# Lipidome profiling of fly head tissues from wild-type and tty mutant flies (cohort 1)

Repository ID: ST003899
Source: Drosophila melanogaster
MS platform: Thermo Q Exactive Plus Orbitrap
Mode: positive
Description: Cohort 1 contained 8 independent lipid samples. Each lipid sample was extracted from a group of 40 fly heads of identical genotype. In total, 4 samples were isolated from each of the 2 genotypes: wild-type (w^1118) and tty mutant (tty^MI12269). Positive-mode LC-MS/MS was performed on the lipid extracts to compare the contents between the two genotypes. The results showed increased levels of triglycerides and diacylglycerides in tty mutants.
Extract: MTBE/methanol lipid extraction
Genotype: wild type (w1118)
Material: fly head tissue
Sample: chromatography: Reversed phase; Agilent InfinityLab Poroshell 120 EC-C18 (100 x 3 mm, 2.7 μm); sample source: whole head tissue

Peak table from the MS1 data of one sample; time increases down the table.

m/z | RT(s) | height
564.507 | 987 | 8.8e4
853.803 | 987 | 8.5e4
985.898 | 988 | 3.2e5
783.727 | 988 | 1.9e5
501.408 | 988 | 1.8e5
746.570 | 988 | 1.3e5
763.663 | 988 | 7.1e4
842.728 | 988 | 2.9e5
747.723 | 988 | 1.9e5
912.802 | 988 | 1.8e5
929.835 | 988 | 1.7e5
684.614 | 988 | 1.7e5
606.619 | 988 | 1.3e5
729.562 | 988 | 1.2e5
984.896 | 989 | 5.0e5
970.879 | 989 | 4.8e5
601.519 | 989 | 2.1e5
871.759 | 989 | 2.0e5
460.363 | 989 | 9.3e4
904.797 | 989 | 9.1e4
591.535 | 989 | 7.1e4
928.833 | 990 | 2.3e5
711.633 | 990 | 1.6e5
780.745 | 990 | 1.4e5
717.526 | 990 | 1.2e5
748.726 | 990 | 1.2e5
784.585 | 990 | 1.0e5
459.424 | 990 | 1.0e5
762.661 | 990 | 9.8e4
332.149 | 990 | 8.7e4
495.441 | 990 | 8.0e4
879.740 | 990 | 6.3e5
841.727 | 990 | 3.5e5
825.695 | 990 | 1.5e5
726.661 | 990 | 1.4e5
724.644 | 990 | 9.1e4
534.886 | 990 | 8.3e4
621.561 | 991 | 5.0e5
867.741 | 991 | 3.1e5
395.367 | 991 | 7.3e4
638.587 | 991 | 6.2e5
806.759 | 991 | 3.6e5
710.630 | 991 | 2.5e5
563.504 | 991 | 2.3e5
607.545 | 991 | 2.0e5
770.715 | 991 | 1.7e5
363.304 | 991 | 1.6e5
420.319 | 991 | 1.4e5
905.757 | 991 | 1.2e5
370.201 | 991 | 1.1e5
643.542 | 991 | 1.0e5
831.728 | 991 | 9.6e4
561.917 | 991 | 8.3e4
662.587 | 992 | 3.7e5
622.564 | 992 | 3.3e5
633.561 | 992 | 3.0e5
402.227 | 992 | 1.4e5
547.472 | 992 | 1.3e5
652.593 | 992 | 1.2e5
737.648 | 992 | 1.1e5
388.342 | 992 | 1.1e5
775.754 | 992 | 1.0e5
792.781 | 992 | 9.4e4
799.678 | 992 | 8.4e4
830.725 | 992 | 1.1e5
812.657 | 992 | 9.4e4
648.580 | 993 | 2.4e5
634.564 | 993 | 2.3e5
665.606 | 993 | 4.2e5
647.576 | 993 | 3.1e5
832.776 | 993 | 2.4e5
552.507 | 993 | 1.8e5
755.696 | 993 | 1.3e5
760.586 | 993 | 1.2e5
764.574 | 993 | 1.2e5
689.559 | 993 | 1.0e5
428.891 | 993 | 9.6e4
381.342 | 994 | 2.5e5
743.542 | 994 | 1.2e5
759.221 | 994 | 1.1e5
577.475 | 994 | 1.0e5
467.410 | 994 | 8.0e4
655.543 | 994 | 6.4e4
910.870 | 994 | 2.2e5
896.853 | 994 | 1.8e5
564.989 | 994 | 9.0e4
309.257 | 994 | 8.0e4
551.504 | 995 | 3.8e5
548.467 | 995 | 1.4e5
363.228 | 995 | 1.0e5
435.314 | 995 | 9.6e4
579.525 | 995 | 2.2e5
666.610 | 995 | 1.2e5
306.264 | 995 | 9.5e4
339.345 | 995 | 9.2e4
849.997 | 996 | 1.1e5
833.760 | 997 | 1.7e5
719.542 | 997 | 1.3e5
851.568 | 997 | 9.4e4
384.295 | 997 | 9.1e4
595.941 | 997 | 8.5e4
366.264 | 997 | 7.3e4
561.917 | 998 | 1.0e5
378.323 | 998 | 3.9e5
464.292 | 998 | 1.7e5
938.893 | 999 | 1.8e5
380.279 | 999 | 8.4e4
858.790 | 999 | 1.4e5
445.278 | 1000 | 1.3e5
473.439 | 1000 | 1.2e5
659.576 | 1000 | 1.6e5
577.485 | 1000 | 1.1e5
758.221 | 1001 | 1.4e5
548.467 | 1001 | 1.3e5
875.977 | 1001 | 1.3e5
307.248 | 1001 | 1.2e5
578.489 | 1001 | 1.1e5
530.443 | 1001 | 6.8e4
972.895 | 1002 | 7.2e5
986.911 | 1002 | 5.1e5
603.535 | 1002 | 4.3e5
636.579 | 1002 | 3.1e5
859.775 | 1002 | 2.1e5
534.452 | 1002 | 1.3e5
435.315 | 1002 | 1.0e5
534.887 | 1002 | 1.0e5
859.793 | 1002 | 8.6e4
906.810 | 1002 | 1.4e5
521.439 | 1002 | 1.4e5
792.781 | 1002 | 9.4e4
608.634 | 1002 | 9.1e4
832.242 | 1003 | 1.1e5
352.306 | 1003 | 6.8e4
589.519 | 1003 | 6.5e4
383.367 | 1003 | 1.5e5
366.324 | 1003 | 6.0e4
690.507 | 1004 | 1.1e5
841.797 | 1004 | 1.0e5
634.650 | 1004 | 8.7e4
760.585 | 1004 | 1.1e5
666.609 | 1004 | 1.1e5
384.295 | 1004 | 7.8e4
830.723 | 1004 | 7.1e4
635.576 | 1005 | 5.2e5
591.535 | 1005 | 1.2e5
810.782 | 1005 | 8.6e4
565.519 | 1005 | 7.4e4
868.744 | 1005 | 6.8e4
840.792 | 1006 | 3.9e5
732.591 | 1006 | 7.7e4
467.410 | 1006 | 6.6e4
914.817 | 1006 | 5.1e5
714.507 | 1006 | 7.0e4
653.606 | 1007 | 3.1e5
365.320 | 1007 | 1.8e5
403.232 | 1007 | 8.2e4
737.648 | 1007 | 6.3e4
775.754 | 1008 | 2.1e5
592.538 | 1008 | 6.2e4
652.603 | 1008 | 6.2e5
808.775 | 1008 | 5.9e5
797.744 | 1008 | 3.8e5
915.820 | 1008 | 3.3e5
907.773 | 1008 | 1.9e5
564.989 | 1008 | 1.0e5
657.558 | 1008 | 8.7e4
879.741 | 1008 | 7.9e4
726.661 | 1008 | 7.5e4
892.867 | 1008 | 7.3e4
400.254 | 1008 | 6.2e4
397.383 | 1009 | 4.2e5
928.833 | 1009 | 3.4e5
870.759 | 1009 | 3.4e5
869.756 | 1009 | 3.0e5
836.798 | 1009 | 2.3e5
895.772 | 1009 | 1.7e5
547.473 | 1009 | 1.1e5
918.884 | 1009 | 9.7e4
793.784 | 1009 | 8.5e4
893.756 | 1009 | 7.7e4
573.488 | 1009 | 7.1e4
378.358 | 1009 | 6.9e4
842.725 | 1009 | 5.9e4
654.609 | 1010 | 8.3e4
523.472 | 1010 | 7.0e4
396.371 | 1011 | 1.4e5
742.683 | 1011 | 1.0e5
830.802 | 1011 | 9.6e4
904.869 | 1011 | 8.4e4
326.254 | 1011 | 7.0e4
825.695 | 1011 | 1.7e5
563.540 | 1011 | 1.2e5
896.775 | 1011 | 1.0e5
599.504 | 1011 | 7.6e4
741.526 | 1011 | 6.9e4
487.393 | 1011 | 6.5e4
719.542 | 1012 | 1.3e5
672.577 | 1012 | 3.5e5
755.696 | 1012 | 9.5e4
919.887 | 1012 | 8.7e4
